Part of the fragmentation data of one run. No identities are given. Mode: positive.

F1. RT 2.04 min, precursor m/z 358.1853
mz_array: [70.0073, 83.9911, 84.0277, 86.0438, 110.0251, 116.0255, 129.0603, 143.0801, 176.0854, 187.0757, 197.1005, 199.0791, 226.0952, 235.0968]
intensity_array: [38, 21, 26, 22, 100, 41, 83, 13, 22, 20, 20, 37, 16, 15]

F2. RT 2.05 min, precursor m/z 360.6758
mz_array: [70.0070, 84.0276, 86.0436, 110.0250, 116.0256, 129.0603, 156.0412, 166.0265, 176.0864, 181.0288, 199.0790, 226.0935, 289.1417, 337.1365]
intensity_array: [25, 20, 20, 100, 68, 89, 16, 12, 22, 13, 13, 17, 18, 13]

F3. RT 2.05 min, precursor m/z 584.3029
mz_array: [70.0071, 127.0444, 147.0389, 155.0450, 171.0431, 268.1086, 284.1422, 325.1366, 339.1891, 410.2317, 430.2225, 438.2274, 527.2827, 584.3040]
intensity_array: [14, 100, 21, 78, 19, 22, 12, 34, 15, 29, 36, 46, 23, 59]

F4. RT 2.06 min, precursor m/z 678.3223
mz_array: [147.0386, 235.0582, 244.1062, 245.1103, 304.0879, 322.0992, 323.1020, 331.1474, 389.1830, 407.1957, 417.1808, 435.1920, 436.1945, 678.3232]
intensity_array: [13, 25, 100, 13, 35, 74, 11, 11, 11, 27, 27, 53, 12, 49]

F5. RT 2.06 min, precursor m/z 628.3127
mz_array: [70.0075, 104.0053, 129.0602, 147.0746, 171.0426, 189.0564, 226.1299, 244.1429, 245.1445, 314.1021, 315.1860, 344.1679, 626.3235, 628.3134]
intensity_array: [8, 20, 14, 18, 10, 9, 15, 100, 14, 39, 13, 13, 15, 83]

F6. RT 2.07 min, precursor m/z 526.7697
mz_array: [70.0077, 110.0247, 129.0599, 203.0746, 204.0768, 223.1300, 244.1066, 251.1289, 341.2039, 361.1836, 376.1819, 411.7197, 424.7112, 526.7676]
intensity_array: [13, 25, 9, 100, 14, 35, 13, 22, 14, 18, 10, 11, 12, 17]

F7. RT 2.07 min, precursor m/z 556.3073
mz_array: [70.0069, 127.0441, 129.0608, 147.0385, 155.0451, 157.0609, 171.0426, 187.0767, 227.0759, 244.1063, 245.1080, 301.1337, 302.1371, 400.2122]
intensity_array: [7, 20, 23, 22, 37, 14, 7, 7, 6, 100, 13, 58, 9, 14]

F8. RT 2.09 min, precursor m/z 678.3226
mz_array: [147.0380, 235.0582, 244.1064, 245.1079, 304.0866, 322.0991, 323.1028, 331.1479, 389.1839, 407.1953, 417.1808, 435.1912, 436.1946, 678.3232]
intensity_array: [14, 25, 100, 12, 36, 86, 14, 20, 14, 25, 30, 59, 13, 57]

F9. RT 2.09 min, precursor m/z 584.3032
mz_array: [127.0443, 147.0383, 155.0446, 171.0430, 244.1059, 268.1093, 284.1414, 325.1352, 410.2309, 414.1893, 430.2226, 438.2265, 527.2805, 584.3032]
intensity_array: [100, 25, 87, 30, 30, 20, 15, 25, 29, 31, 32, 42, 22, 44]

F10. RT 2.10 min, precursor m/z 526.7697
mz_array: [70.0073, 110.0252, 203.0742, 204.0774, 223.1300, 240.1104, 244.1058, 251.1280, 341.2048, 361.1845, 376.1823, 411.7178, 424.7086, 526.7706]
intensity_array: [10, 22, 100, 10, 32, 8, 9, 16, 8, 11, 12, 10, 10, 12]

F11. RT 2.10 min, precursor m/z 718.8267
mz_array: [155.0453, 171.0429, 244.1070, 253.1087, 300.0997, 415.1372, 577.3052, 605.3043, 606.3077, 654.7973, 655.2988, 655.8005, 681.3240, 718.8290]
intensity_array: [9, 17, 25, 11, 13, 12, 9, 22, 9, 100, 70, 26, 10, 27]

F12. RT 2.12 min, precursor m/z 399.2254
mz_array: [110.0246, 112.0412, 115.0413, 116.0260, 129.0603, 181.0650, 209.0645, 240.1228, 251.0916, 268.1202, 271.1559, 286.1323, 287.1352, 399.2259]
intensity_array: [9, 10, 10, 8, 8, 14, 26, 10, 11, 13, 8, 100, 15, 68]

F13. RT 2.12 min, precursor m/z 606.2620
mz_array: [140.0310, 171.0429, 185.0610, 203.0739, 204.0776, 217.0558, 231.0724, 243.1117, 245.0541, 328.0982, 346.1119, 376.1609, 454.2232, 475.1612]
intensity_array: [12, 14, 13, 100, 13, 50, 58, 29, 67, 14, 66, 12, 33, 20]

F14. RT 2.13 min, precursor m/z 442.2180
mz_array: [86.0072, 86.0436, 110.0251, 116.0254, 129.0604, 143.0424, 155.0453, 171.0427, 175.0855, 244.1064, 303.1609, 399.1874, 416.2170, 417.2215]
intensity_array: [29, 23, 46, 32, 22, 22, 18, 41, 20, 22, 24, 27, 100, 22]

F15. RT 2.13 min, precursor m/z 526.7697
mz_array: [70.0074, 110.0254, 129.0600, 203.0743, 204.0771, 223.1300, 244.1064, 251.1281, 341.2050, 361.1849, 376.1804, 379.1969, 411.7181, 526.7711]
intensity_array: [14, 27, 11, 100, 10, 34, 10, 20, 15, 12, 15, 10, 14, 15]

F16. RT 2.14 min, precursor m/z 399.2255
mz_array: [70.0074, 110.0250, 112.0411, 115.0416, 116.0257, 129.0602, 181.0652, 209.0644, 251.0919, 268.1201, 271.1562, 286.1328, 287.1359, 399.2260]
intensity_array: [9, 15, 11, 11, 13, 14, 14, 30, 13, 12, 10, 100, 13, 65]

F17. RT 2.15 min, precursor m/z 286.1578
mz_array: [70.0069, 86.0436, 110.0245, 116.0258, 129.0603, 143.0791, 144.0823]
intensity_array: [19, 81, 8, 73, 4, 100, 8]

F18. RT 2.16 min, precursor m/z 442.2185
mz_array: [70.0073, 86.0069, 86.0437, 110.0250, 116.0263, 127.0445, 129.0599, 143.0430, 155.0449, 171.0434, 244.1054, 303.1602, 399.1885, 416.2169]
intensity_array: [26, 34, 28, 83, 56, 25, 35, 23, 37, 42, 25, 26, 26, 100]

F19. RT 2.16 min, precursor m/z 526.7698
mz_array: [110.0253, 127.0445, 129.0605, 155.0459, 187.0763, 203.0747, 223.1298, 244.1418, 251.1277, 341.2051, 361.1863, 376.1805, 424.7094, 526.7690]
intensity_array: [25, 16, 19, 17, 15, 100, 30, 11, 21, 16, 13, 13, 12, 17]

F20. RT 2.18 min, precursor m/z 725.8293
mz_array: [145.0114, 187.0768, 357.1646, 454.2239, 455.2266, 511.2475, 512.2500, 517.2219, 563.7703, 564.2728, 616.2929, 644.8016, 645.3035, 673.3176]
intensity_array: [22, 100, 76, 78, 21, 89, 31, 19, 41, 26, 43, 34, 21, 21]

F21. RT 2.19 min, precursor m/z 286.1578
mz_array: [70.0072, 72.0231, 84.0279, 86.0437, 110.0257, 116.0259, 117.0284, 129.0604, 143.0792, 144.0830]
intensity_array: [22, 8, 5, 83, 9, 90, 4, 21, 100, 7]

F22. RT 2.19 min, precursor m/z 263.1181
mz_array: [70.0072, 103.0061, 116.0257, 120.0368, 121.0402, 182.9751, 185.9626, 200.9884]
intensity_array: [6, 12, 23, 100, 7, 4, 4, 7]

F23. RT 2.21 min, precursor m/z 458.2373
mz_array: [70.0074, 84.0274, 86.0437, 129.0607, 131.0762, 183.1176, 203.0745, 204.0782, 229.1303, 239.1267, 240.1112, 242.1268, 341.2415, 373.1609]
intensity_array: [17, 14, 31, 30, 13, 9, 100, 9, 11, 9, 17, 12, 10, 17]

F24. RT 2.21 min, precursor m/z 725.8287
mz_array: [145.0117, 187.0768, 244.1060, 357.1637, 454.2235, 455.2252, 511.2480, 512.2509, 517.2228, 563.7714, 564.2710, 616.2935, 644.8010, 673.3149]
intensity_array: [21, 100, 18, 62, 72, 20, 78, 23, 19, 36, 22, 37, 20, 23]

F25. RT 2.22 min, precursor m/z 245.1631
mz_array: [70.0066, 83.9910, 84.0279, 86.0438, 110.0253, 120.0367, 125.0282, 129.0613, 132.0604, 181.0659, 182.9757, 185.9614, 197.1008, 200.9899]
intensity_array: [9, 20, 13, 100, 12, 17, 7, 6, 12, 14, 7, 11, 6, 10]

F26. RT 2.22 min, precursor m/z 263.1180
mz_array: [70.0072, 103.0061, 116.0263, 120.0370, 121.0400]
intensity_array: [7, 11, 21, 100, 8]

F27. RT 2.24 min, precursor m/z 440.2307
mz_array: [70.0076, 86.0073, 110.0251, 127.0445, 129.0604, 143.0425, 155.0452, 156.0473, 171.0428, 183.1178, 240.1478, 250.1330, 255.1235, 425.2063]
intensity_array: [15, 11, 11, 71, 8, 17, 100, 10, 20, 15, 8, 8, 10, 14]

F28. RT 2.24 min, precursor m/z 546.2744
mz_array: [86.0438, 148.0228, 159.0410, 185.1331, 187.0403, 198.0949, 226.0940, 247.1069, 258.0870, 259.0725, 272.1404, 276.1001, 300.1386, 373.1612]
intensity_array: [78, 37, 50, 29, 100, 25, 47, 54, 27, 27, 21, 21, 79, 68]

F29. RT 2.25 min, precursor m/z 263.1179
mz_array: [70.0070, 103.0059, 116.0256, 120.0369, 121.0404]
intensity_array: [6, 12, 23, 100, 9]

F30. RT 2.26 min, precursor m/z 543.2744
mz_array: [86.0435, 120.0369, 159.0412, 177.0701, 187.0406, 198.0931, 226.0933, 244.1061, 247.1061, 258.0866, 259.0723, 276.0995, 300.1383, 373.1608]
intensity_array: [55, 32, 42, 33, 73, 33, 64, 41, 37, 37, 26, 26, 44, 100]

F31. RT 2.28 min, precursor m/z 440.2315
mz_array: [70.0072, 86.0435, 110.0248, 127.0445, 129.0602, 143.0427, 155.0453, 156.0467, 171.0426, 183.1176, 240.1477, 255.1237, 325.1723, 425.2060]
intensity_array: [14, 8, 11, 72, 8, 17, 100, 9, 16, 13, 9, 11, 9, 14]

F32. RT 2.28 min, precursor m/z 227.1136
mz_array: [67.9906, 70.0069, 71.9873, 84.0271, 86.0073, 86.0438, 114.0100, 114.0465, 125.0281, 136.0719, 153.1015, 170.0350, 199.1149, 227.1144]
intensity_array: [16, 15, 12, 20, 84, 20, 32, 38, 18, 44, 19, 47, 41, 100]

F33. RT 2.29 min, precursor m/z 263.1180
mz_array: [70.0074, 103.0061, 116.0260, 120.0369, 121.0401]
intensity_array: [6, 11, 24, 100, 8]

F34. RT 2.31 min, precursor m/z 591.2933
mz_array: [70.0072, 110.0248, 157.0612, 185.0611, 223.1296, 235.0682, 251.1278, 332.1313, 333.1343, 361.1867, 411.7184, 424.7097, 425.2101, 591.2935]
intensity_array: [11, 27, 12, 22, 41, 25, 30, 100, 16, 13, 12, 28, 12, 62]

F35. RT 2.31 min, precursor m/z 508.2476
mz_array: [86.0434, 110.0249, 111.0277, 127.0441, 129.0607, 155.0453, 189.0570, 209.0759, 227.0888, 391.1983, 392.2021, 419.1962, 481.2466, 508.2483]
intensity_array: [10, 100, 7, 7, 7, 7, 7, 10, 58, 31, 7, 18, 8, 51]

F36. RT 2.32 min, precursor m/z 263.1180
mz_array: [70.0074, 103.0061, 116.0257, 120.0369, 121.0404]
intensity_array: [5, 12, 24, 100, 7]

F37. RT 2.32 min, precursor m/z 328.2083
mz_array: [70.0071, 72.0236, 84.0273, 86.0437, 110.0251, 116.0258, 120.0372, 129.0611, 183.1177, 185.1336, 186.1370, 210.9446, 213.1335, 229.1302]
intensity_array: [23, 27, 6, 100, 10, 98, 8, 7, 14, 80, 8, 6, 7, 7]

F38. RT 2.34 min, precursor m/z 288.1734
mz_array: [69.0117, 70.0070, 72.0236, 84.0274, 86.0434, 87.0468, 116.0259, 118.0415, 129.0605, 130.0619, 143.0792, 157.0618, 170.0638, 175.0754]
intensity_array: [6, 9, 31, 7, 91, 6, 15, 17, 100, 5, 23, 6, 5, 12]

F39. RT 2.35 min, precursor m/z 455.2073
mz_array: [70.0074, 86.0074, 86.0436, 127.0445, 129.0603, 143.0426, 155.0454, 167.0479, 169.0996, 171.0431, 195.0469, 215.1123, 216.1157, 302.1545]
intensity_array: [23, 8, 7, 42, 7, 9, 30, 8, 14, 13, 8, 100, 13, 13]

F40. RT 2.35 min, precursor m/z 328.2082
mz_array: [70.0073, 72.0235, 84.0279, 86.0438, 110.0246, 116.0259, 117.0293, 120.0368, 129.0601, 183.1176, 185.1337, 186.1366, 213.1324, 229.1303]
intensity_array: [14, 27, 5, 70, 7, 100, 5, 6, 7, 8, 76, 8, 6, 15]

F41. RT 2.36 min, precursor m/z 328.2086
mz_array: [70.0073, 72.0235, 86.0437, 110.0247, 116.0259, 117.0293, 129.0605, 185.1338, 186.1365, 213.1333, 229.1299]
intensity_array: [15, 28, 68, 5, 100, 6, 5, 64, 6, 6, 13]

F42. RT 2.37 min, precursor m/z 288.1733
mz_array: [70.0075, 72.0237, 84.0276, 86.0436, 87.0473, 110.0242, 116.0257, 118.0419, 120.0367, 129.0605, 143.0799, 157.0609, 171.0798, 175.0756]
intensity_array: [9, 34, 9, 98, 6, 9, 16, 17, 9, 100, 21, 7, 6, 17]

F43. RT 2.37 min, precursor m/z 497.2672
mz_array: [70.0072, 127.0445, 129.0609, 133.0202, 155.0452, 156.0474, 171.0434, 213.0603, 230.0888, 231.0919, 240.1477]
intensity_array: [12, 33, 5, 8, 59, 5, 7, 16, 100, 12, 4]

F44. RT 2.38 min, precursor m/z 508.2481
mz_array: [70.0070, 86.0436, 110.0253, 120.0371, 127.0443, 129.0601, 136.0355, 155.0454, 173.0586, 177.0699, 227.0882, 391.1998, 419.1964, 508.2469]
intensity_array: [33, 20, 100, 36, 33, 34, 19, 38, 41, 29, 49, 28, 20, 44]

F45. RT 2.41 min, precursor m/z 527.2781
mz_array: [70.0076, 86.0075, 86.0435, 127.0444, 129.0606, 143.0426, 143.0791, 155.0452, 171.0430, 187.0769, 188.0801, 244.1063, 357.1649, 358.1675]
intensity_array: [9, 8, 7, 17, 8, 8, 11, 25, 23, 100, 10, 35, 72, 14]

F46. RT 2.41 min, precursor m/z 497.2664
mz_array: [70.0071, 86.0071, 86.0439, 110.0247, 120.0369, 127.0442, 129.0605, 136.0346, 143.0428, 155.0453, 171.0427, 213.0601, 230.0890, 231.0916]
intensity_array: [21, 9, 10, 11, 9, 43, 15, 8, 9, 62, 16, 15, 100, 11]

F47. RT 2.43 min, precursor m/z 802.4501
mz_array: [147.0383, 233.1045, 244.1062, 245.1093, 261.1022, 299.1910, 407.1828, 504.2414, 505.2444, 531.3263, 559.3216, 560.3251, 603.3147, 802.4501]
intensity_array: [5, 5, 94, 10, 7, 12, 7, 39, 13, 6, 22, 7, 5, 100]

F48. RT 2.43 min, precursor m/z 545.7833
mz_array: [70.0073, 86.0440, 127.0443, 129.0606, 155.0449, 187.0765, 203.0741, 216.0976, 242.0900, 244.1063, 260.1035, 366.6814, 463.2479, 511.2724]
intensity_array: [26, 17, 57, 21, 78, 24, 100, 18, 29, 15, 67, 22, 19, 26]

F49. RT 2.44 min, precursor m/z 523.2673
mz_array: [70.0073, 127.0443, 129.0605, 136.0351, 147.0382, 155.0449, 187.0770, 215.1126, 217.0921, 243.1105, 244.1065, 299.1914, 357.1639, 369.2026]
intensity_array: [22, 47, 18, 18, 23, 60, 25, 26, 57, 20, 100, 20, 27, 25]

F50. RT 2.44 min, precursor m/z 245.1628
mz_array: [83.9910, 84.0279, 86.0436, 110.0253, 130.0226, 132.0621, 157.0511, 167.0377, 168.0464, 170.0618, 171.0696, 172.0795, 182.0645, 228.0790]
intensity_array: [47, 18, 100, 15, 11, 10, 10, 17, 18, 13, 12, 36, 39, 8]

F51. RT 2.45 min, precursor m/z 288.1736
mz_array: [70.0078, 72.0238, 84.0276, 86.0435, 102.0072, 110.0253, 120.0372, 129.0603, 132.0606, 143.0795, 157.0640, 189.0930, 197.0989, 215.1128]
intensity_array: [24, 54, 25, 58, 10, 26, 22, 100, 40, 26, 10, 12, 11, 35]

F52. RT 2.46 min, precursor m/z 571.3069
mz_array: [70.0072, 133.0199, 197.0988, 213.0599, 215.1123, 216.1153, 230.0888, 231.0918, 243.1110, 329.1676]
intensity_array: [6, 5, 6, 10, 43, 5, 100, 12, 23, 6]

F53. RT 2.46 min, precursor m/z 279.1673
mz_array: [70.0075, 72.0239, 83.9913, 84.0274, 86.0438, 116.0257, 129.0604, 130.0637, 183.1178, 210.1326, 212.1127, 228.1452, 230.1248, 256.1444]
intensity_array: [12, 5, 5, 23, 13, 39, 100, 6, 6, 8, 8, 4, 20, 15]

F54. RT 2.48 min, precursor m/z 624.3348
mz_array: [127.0442, 155.0452, 187.0772, 244.1062, 268.1090, 357.1650, 454.2235, 455.2266, 477.9838, 511.2468, 540.0030, 558.0151, 622.0292, 624.3364]
intensity_array: [5, 8, 11, 5, 7, 17, 50, 12, 4, 9, 12, 4, 100, 12]

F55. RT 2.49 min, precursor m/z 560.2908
mz_array: [70.0071, 86.0435, 127.0441, 129.0603, 155.0448, 157.0974, 203.0742, 217.0918, 218.0952, 230.1255, 231.0732, 232.0767, 329.2039, 330.1891]
intensity_array: [9, 11, 4, 9, 4, 7, 37, 100, 12, 5, 47, 6, 5, 5]

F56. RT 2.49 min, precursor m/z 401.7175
mz_array: [70.0075, 84.0273, 86.0439, 129.0604, 130.0079, 136.0349, 147.0385, 181.1017, 227.0776, 233.1048, 244.1062, 281.1780, 288.1846, 299.1905]
intensity_array: [37, 36, 21, 48, 21, 56, 62, 27, 25, 23, 100, 20, 27, 46]

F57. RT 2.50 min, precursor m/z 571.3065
mz_array: [70.0073, 86.0071, 129.0606, 143.0426, 155.0452, 171.0430, 213.0602, 215.1122, 230.0887, 231.0923, 243.1108, 286.0851, 417.1898, 428.2059]
intensity_array: [14, 11, 13, 11, 10, 21, 12, 49, 100, 12, 27, 26, 48, 16]

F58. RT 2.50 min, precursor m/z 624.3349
mz_array: [247.0884, 454.2234, 477.9826, 540.0031, 558.0140, 622.0292]
intensity_array: [8, 10, 5, 11, 4, 100]

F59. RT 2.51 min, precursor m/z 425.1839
mz_array: [70.0071, 110.0251, 116.0256, 120.0367, 129.0607, 198.0630, 246.0900, 264.1021, 265.1049, 269.0871, 289.1356, 341.1356, 342.1404, 389.1606]
intensity_array: [19, 42, 19, 28, 21, 21, 30, 100, 17, 21, 21, 78, 18, 45]

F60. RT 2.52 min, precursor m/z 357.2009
mz_array: [70.0074, 83.9909, 84.0275, 86.0437, 102.0069, 115.0418, 129.0606, 130.0084, 148.0227, 197.0990, 198.0948, 226.0934, 228.1458, 339.1892]
intensity_array: [20, 31, 23, 50, 19, 32, 94, 25, 45, 18, 28, 100, 21, 18]

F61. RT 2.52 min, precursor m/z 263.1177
mz_array: [70.0072, 103.0062, 116.0258, 120.0368, 121.0399]
intensity_array: [5, 12, 19, 100, 8]

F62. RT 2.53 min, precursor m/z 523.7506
mz_array: [70.0073, 86.0436, 110.0248, 129.0604, 199.0789, 201.0943, 217.0919, 227.0882, 229.0935, 244.1055, 245.0909, 314.1551, 436.1743, 443.2085]
intensity_array: [17, 15, 57, 42, 12, 31, 100, 39, 25, 12, 61, 23, 14, 12]

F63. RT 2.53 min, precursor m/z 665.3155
mz_array: [70.0073, 86.0432, 136.0353, 201.0944, 203.0741, 204.0772, 207.0850, 229.0934, 230.0961, 300.1388, 301.1417, 366.1548, 435.2173, 463.2129]
intensity_array: [7, 7, 20, 10, 100, 10, 9, 69, 9, 66, 9, 9, 16, 6]

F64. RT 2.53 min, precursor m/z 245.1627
mz_array: [83.9906, 84.0276, 86.0439, 130.0243, 131.0313, 157.0522, 158.0592, 167.0391, 168.0462, 170.0624, 171.0710, 172.0786, 182.0650, 228.0766]
intensity_array: [13, 22, 100, 22, 13, 39, 14, 43, 37, 32, 46, 99, 89, 16]

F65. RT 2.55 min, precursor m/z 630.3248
mz_array: [129.0605, 147.0383, 227.0775, 240.1108, 244.1062, 245.1086, 369.1807, 387.1925, 391.1877, 484.2511, 630.3251]
intensity_array: [5, 15, 5, 8, 100, 15, 8, 8, 11, 4, 33]

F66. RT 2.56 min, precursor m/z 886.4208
mz_array: [296.1067, 324.1403, 437.2321, 522.2158, 540.2271, 551.2802, 573.2854, 635.3038, 653.3156, 654.3179, 670.3418, 671.3431, 672.3444, 886.4216]
intensity_array: [6, 22, 14, 9, 6, 7, 7, 7, 21, 7, 100, 38, 9, 35]

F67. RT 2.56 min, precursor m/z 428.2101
mz_array: [70.0073, 101.0221, 110.0250, 129.0603, 217.0917, 235.0948, 266.1045, 269.0863, 272.1409, 302.1294, 363.1651, 380.1613, 380.6626, 397.1559]
intensity_array: [61, 35, 62, 35, 79, 33, 42, 99, 65, 44, 47, 100, 44, 69]

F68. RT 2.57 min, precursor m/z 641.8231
mz_array: [212.0758, 217.0918, 244.1058, 269.0868, 314.1554, 315.1587, 363.1658, 380.1620, 380.6627, 397.1570, 485.2374, 485.7379, 573.3130, 641.8256]
intensity_array: [8, 41, 14, 18, 100, 21, 11, 16, 8, 16, 10, 7, 9, 15]

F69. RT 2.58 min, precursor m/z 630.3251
mz_array: [129.0606, 147.0385, 227.0788, 240.1110, 244.1063, 245.1087, 369.1806, 387.1926, 391.1880, 484.2509, 630.3255]
intensity_array: [6, 16, 6, 9, 100, 15, 8, 8, 11, 4, 30]

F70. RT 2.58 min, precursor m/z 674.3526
mz_array: [147.0384, 233.1040, 244.1062, 245.1091, 261.1023, 268.1456, 407.1835, 504.2415, 505.2440]
intensity_array: [10, 15, 100, 12, 9, 6, 6, 20, 6]

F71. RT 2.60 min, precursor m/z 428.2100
mz_array: [70.0070, 86.0436, 110.0249, 129.0603, 183.1173, 217.0921, 235.0944, 266.1035, 269.0868, 302.1294, 363.1672, 380.1613, 380.6626, 397.1560]
intensity_array: [64, 38, 71, 37, 46, 74, 41, 40, 98, 50, 47, 100, 34, 61]

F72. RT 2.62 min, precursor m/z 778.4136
mz_array: [127.0443, 155.0450, 187.0768, 268.1084, 325.1367, 357.1646, 394.2357, 422.2326, 454.2234, 455.2267, 511.2476, 512.2504, 592.3077, 778.4137]
intensity_array: [10, 21, 9, 7, 7, 18, 9, 12, 69, 16, 35, 9, 8, 100]

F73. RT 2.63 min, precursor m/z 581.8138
mz_array: [143.0428, 143.0792, 155.0451, 171.0430, 183.1180, 344.1684, 353.2058, 381.2025, 411.7195, 412.2210, 496.7585, 497.2602, 497.7611, 555.2869]
intensity_array: [9, 28, 11, 25, 22, 17, 20, 9, 32, 15, 100, 58, 17, 27]

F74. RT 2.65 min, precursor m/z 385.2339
mz_array: [70.0073, 86.0439, 110.0249, 127.0443, 143.0791, 155.0457, 156.0479, 169.0993, 171.0798, 215.1125, 216.1158, 255.1126, 266.1049, 272.1411]
intensity_array: [28, 14, 17, 53, 6, 49, 5, 7, 5, 100, 11, 6, 7, 24]

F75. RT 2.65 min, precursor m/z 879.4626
mz_array: [155.0449, 268.1093, 325.1369, 357.1655, 454.2234, 455.2270, 511.2476, 512.2505, 523.2839, 604.2980, 693.3613, 721.3903, 722.3940, 879.4636]
intensity_array: [8, 6, 6, 13, 96, 23, 50, 14, 11, 10, 7, 14, 6, 100]

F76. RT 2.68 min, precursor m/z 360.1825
mz_array: [70.0073, 86.0436, 104.0049, 116.0258, 120.0370, 129.0605, 181.0662, 183.1187, 201.0782, 213.0961, 217.1071, 229.1301, 230.1333]
intensity_array: [28, 9, 19, 10, 21, 6, 4, 6, 5, 12, 10, 100, 10]

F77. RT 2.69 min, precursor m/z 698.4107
mz_array: [171.0793, 183.1178, 199.0787, 211.1170, 217.0921, 268.1455, 294.1639, 312.1760, 313.1794, 318.1509, 383.2179, 482.2928, 528.3002, 529.3030]
intensity_array: [10, 33, 9, 47, 65, 24, 19, 100, 17, 43, 16, 26, 54, 16]

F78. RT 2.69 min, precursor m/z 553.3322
mz_array: [70.0074, 120.0369, 127.0444, 129.0602, 136.0352, 147.0385, 155.0453, 183.1176, 199.1137, 211.1170, 244.1061, 245.0907, 283.1261, 401.1935]
intensity_array: [19, 28, 9, 12, 30, 15, 14, 14, 10, 22, 68, 100, 13, 13]

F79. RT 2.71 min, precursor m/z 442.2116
mz_array: [83.9909, 86.0436, 102.0068, 110.0250, 116.0260, 129.0603, 140.0311, 173.0588, 203.0739, 217.0556, 227.0416, 235.0945, 245.0541, 253.1081]
intensity_array: [29, 49, 43, 75, 48, 60, 36, 100, 86, 65, 26, 35, 68, 37]

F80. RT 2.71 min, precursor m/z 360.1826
mz_array: [70.0073, 86.0437, 104.0051, 116.0257, 120.0368, 129.0603, 141.0629, 155.0815, 166.0527, 169.0997, 213.0965, 217.1077, 229.1298, 230.1325]
intensity_array: [38, 25, 20, 8, 21, 9, 8, 7, 9, 22, 11, 8, 100, 12]

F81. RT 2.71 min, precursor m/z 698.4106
mz_array: [183.1178, 199.0780, 211.1164, 217.0921, 244.1057, 268.1458, 294.1627, 312.1757, 313.1790, 318.1504, 383.2180, 482.2919, 528.3000, 529.3018]
intensity_array: [39, 11, 49, 69, 11, 29, 21, 100, 19, 46, 16, 25, 59, 16]

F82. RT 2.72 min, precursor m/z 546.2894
mz_array: [70.0072, 116.0258, 136.0354, 143.0793, 171.0433, 171.0800, 183.1178, 216.0718, 233.1043, 234.1071, 261.1022, 262.1055, 279.1149, 376.1762]
intensity_array: [15, 14, 14, 14, 8, 8, 11, 10, 100, 14, 51, 10, 20, 22]

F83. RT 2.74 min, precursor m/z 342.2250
mz_array: [70.0074, 86.0436, 183.1180, 229.1300, 230.1335]
intensity_array: [21, 19, 10, 100, 10]

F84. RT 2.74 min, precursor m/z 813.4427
mz_array: [183.1176, 211.1169, 217.0919, 244.1061, 294.1639, 312.1759, 313.1790, 318.1507, 383.1819, 528.3001, 529.3031, 597.3240, 598.3268, 813.4405]
intensity_array: [18, 27, 40, 17, 17, 84, 15, 41, 14, 100, 29, 58, 20, 30]

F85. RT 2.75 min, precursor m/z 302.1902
mz_array: [86.0436, 87.0476, 110.0252, 129.0605, 132.0610, 143.0792, 144.0819, 171.0797, 189.0919]
intensity_array: [90, 5, 7, 4, 17, 100, 7, 5, 7]

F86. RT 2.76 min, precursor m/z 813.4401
mz_array: [183.1176, 211.1168, 217.0919, 244.1061, 294.1641, 312.1758, 318.1504, 440.2436, 517.2988, 528.2997, 529.3032, 597.3232, 598.3263, 813.4401]
intensity_array: [23, 34, 49, 60, 20, 98, 46, 25, 19, 100, 30, 59, 20, 29]

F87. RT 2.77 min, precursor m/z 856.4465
mz_array: [186.0927, 284.1054, 285.1084, 369.2020, 397.1986, 398.2016, 496.2721, 497.2733, 610.3191, 643.3309, 644.3334, 645.3358, 709.3916, 856.4463]
intensity_array: [8, 48, 7, 16, 49, 11, 26, 6, 12, 100, 35, 7, 8, 21]

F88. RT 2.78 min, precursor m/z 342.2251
mz_array: [70.0074, 86.0436, 110.0250, 166.0622, 183.1176, 229.1300, 230.1335, 326.1313]
intensity_array: [31, 23, 5, 7, 24, 100, 12, 6]

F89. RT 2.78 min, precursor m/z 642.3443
mz_array: [70.0073, 129.0607, 217.0919, 226.0931, 229.1297, 244.1060, 256.1225, 284.1206, 314.1553, 329.1677, 355.1488, 399.1575, 472.2351, 473.2269]
intensity_array: [33, 33, 55, 100, 35, 48, 49, 41, 73, 42, 38, 46, 91, 42]

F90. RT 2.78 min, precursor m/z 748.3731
mz_array: [217.1064, 226.1296, 229.1298, 233.0711, 244.1066, 244.1428, 245.1053, 245.1454, 261.0693, 358.1299, 391.2238, 488.2822, 489.2850, 748.3733]
intensity_array: [25, 10, 10, 12, 13, 100, 17, 15, 27, 12, 9, 43, 12, 93]

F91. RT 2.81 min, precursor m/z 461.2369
mz_array: [70.0076, 86.0442, 101.0225, 104.0051, 110.0251, 120.0372, 129.0607, 157.0611, 158.0633, 183.1178, 205.0723, 229.1301, 230.1334]
intensity_array: [16, 6, 6, 5, 6, 6, 5, 45, 5, 8, 25, 100, 13]

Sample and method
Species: Bacteroides thetaiotaomicron
Instrument: impact HD
Setting: anaerobic
Extract: 50% methanol-water
Treatment: no supplement (control)
Time: 48 h
Medium: diluted BHI
Strain: VPI-5482
Title: Human Gut Bacteria Pilot Biotransformation
